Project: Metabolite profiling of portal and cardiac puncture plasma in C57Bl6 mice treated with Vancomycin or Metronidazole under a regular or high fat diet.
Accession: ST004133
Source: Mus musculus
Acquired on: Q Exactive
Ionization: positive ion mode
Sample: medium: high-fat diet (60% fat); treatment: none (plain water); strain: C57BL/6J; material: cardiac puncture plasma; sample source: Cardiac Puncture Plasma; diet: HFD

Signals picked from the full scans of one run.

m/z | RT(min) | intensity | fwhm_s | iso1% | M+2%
149.059 | 1.89 | 6.7e5 | 2 | - | -
441.245 | 1.89 | 5.3e5 | 5 | - | -
415.266 | 1.89 | 4.6e5 | 2 | - | -
343.149 | 1.89 | 4.3e5 | 2 | - | -
413.214 | 1.89 | 4.1e5 | 5 | - | -
541.295 | 1.89 | 4.0e5 | 2 | - | -
295.012 | 1.89 | 3.9e5 | 2 | - | -
220.059 | 1.89 | 3.7e5 | 2 | - | -
353.321 | 1.89 | 2.9e5 | 2 | - | -
455.260 | 1.89 | 2.8e5 | 2 | - | -
538.215 | 1.89 | 2.8e5 | 5 | - | -
101.059 | 1.89 | 2.8e5 | 1 | - | -
118.085 | 1.89 | 2.7e5 | 2 | - | -
129.090 | 1.89 | 2.7e5 | 3 | - | -
433.277 | 1.89 | 2.5e5 | 2 | - | -
206.080 | 1.89 | 2.5e5 | 3 | - | -
633.249 | 1.89 | 2.0e5 | 2 | - | -
448.251 | 1.89 | 1.9e5 | 2 | - | -
115.111 | 1.89 | 1.9e5 | 2 | - | -
320.204 | 1.89 | 1.8e5 | 2 | - | -
336.308 | 1.90 | 2.1e6 | 2 | 22 | -
361.173 | 1.90 | 1.9e6 | 5 | 27 | -
249.204 | 1.90 | 8.9e5 | 2 | - | -
358.146 | 1.90 | 7.7e5 | 3 | - | -
352.318 | 1.90 | 6.3e5 | 3 | - | -
427.229 | 1.90 | 5.0e5 | 3 | - | -
303.178 | 1.90 | 4.8e5 | 4 | - | -
258.205 | 1.90 | 4.2e5 | 4 | - | -
71.085 | 1.90 | 3.7e5 | 2 | - | -
235.131 | 1.90 | 3.4e5 | 6 | - | -
180.068 | 1.90 | 2.6e5 | 2 | - | -
385.182 | 1.90 | 2.2e5 | 3 | - | -
344.277 | 1.90 | 1.9e5 | 2 | - | -
318.225 | 1.90 | 2.2e6 | 2 | 18 | -
295.149 | 1.90 | 1.4e6 | 2 | 16 | -
401.250 | 1.90 | 7.1e5 | 3 | - | -
228.122 | 1.90 | 5.0e5 | 3 | - | -
494.189 | 1.90 | 3.4e5 | 5 | - | -
251.101 | 1.90 | 3.1e5 | 1 | - | -
346.165 | 1.90 | 2.9e5 | 2 | - | -
70.010 | 1.90 | 2.2e5 | 2 | - | -
505.298 | 1.90 | 2.1e5 | 2 | - | -
491.282 | 1.90 | 2.1e5 | 2 | - | -
232.153 | 1.91 | 1.8e6 | 2 | - | -
209.077 | 1.91 | 1.6e6 | 2 | - | -
313.160 | 1.91 | 1.1e6 | 3 | - | -
319.282 | 1.91 | 1.1e6 | 2 | 22 | -
237.147 | 1.91 | 9.3e5 | 3 | - | -
118.064 | 1.91 | 7.1e5 | 11 | - | -
133.064 | 1.91 | 5.1e5 | 2 | - | -
260.148 | 1.91 | 5.0e5 | 4 | - | -
393.162 | 1.91 | 4.1e5 | 2 | - | -
297.204 | 1.91 | 3.7e5 | 4 | - | -
399.198 | 1.91 | 3.4e5 | 3 | - | -
219.075 | 1.91 | 3.1e5 | 2 | - | -
345.224 | 1.91 | 2.7e5 | 2 | - | -
95.049 | 1.91 | 2.7e5 | 4 | - | -
130.060 | 1.91 | 2.2e5 | 3 | - | -
226.114 | 1.91 | 2.1e5 | 3 | - | -
95.085 | 1.91 | 1.7e6 | 2 | - | -
127.111 | 1.91 | 1.5e6 | 2 | - | -
81.069 | 1.91 | 8.9e5 | 2 | - | -
233.173 | 1.91 | 8.1e5 | 2 | - | -
359.203 | 1.91 | 6.8e5 | 3 | - | -
445.240 | 1.91 | 6.2e5 | 2 | - | -
459.256 | 1.91 | 5.6e5 | 5 | - | -
387.234 | 1.91 | 4.7e5 | 3 | - | -
79.054 | 1.91 | 4.6e5 | 2 | - | -
431.225 | 1.91 | 4.6e5 | 3 | - | -
109.064 | 1.91 | 3.6e5 | 2 | - | -
371.121 | 1.91 | 3.4e5 | 2 | - | -
159.972 | 1.91 | 2.2e5 | 8 | - | -
432.182 | 1.92 | 2.2e6 | 2 | 21 | -
414.171 | 1.92 | 1.8e6 | 2 | 26 | -
105.069 | 1.92 | 1.1e6 | 2 | - | -
125.059 | 1.92 | 9.4e5 | 2 | - | -
347.157 | 1.92 | 7.0e5 | 3 | - | -
422.381 | 1.92 | 5.6e5 | 2 | - | -
247.189 | 1.92 | 5.6e5 | 2 | - | -
219.121 | 1.92 | 5.4e5 | 3 | - | -
158.059 | 1.92 | 5.2e5 | 1 | - | -
211.095 | 1.92 | 5.2e5 | 4 | - | -
345.188 | 1.92 | 4.5e5 | 3 | - | -
210.111 | 1.92 | 4.0e5 | 3 | - | -
731.521 | 1.92 | 3.5e5 | 2 | - | -
258.168 | 1.92 | 3.5e5 | 3 | - | -
373.219 | 1.92 | 3.4e5 | 3 | - | -
508.204 | 1.92 | 2.8e5 | 2 | - | -
436.396 | 1.92 | 2.8e5 | 2 | - | -
317.147 | 1.92 | 2.4e5 | 2 | - | -
143.106 | 1.92 | 2.1e5 | 6 | - | -
343.162 | 1.92 | 2.0e5 | 4 | - | -
155.069 | 1.92 | 2.5e6 | 3 | - | -
283.188 | 1.92 | 1.3e6 | 2 | 19 | -
269.173 | 1.92 | 1.3e6 | 6 | 21 | -
166.085 | 1.92 | 1.2e6 | 3 | - | -
195.101 | 1.92 | 1.2e6 | 5 | - | -
294.189 | 1.92 | 1.1e6 | 2 | - | -
248.147 | 1.92 | 1.1e6 | 3 | - | -
183.101 | 1.92 | 1.1e6 | 8 | - | -
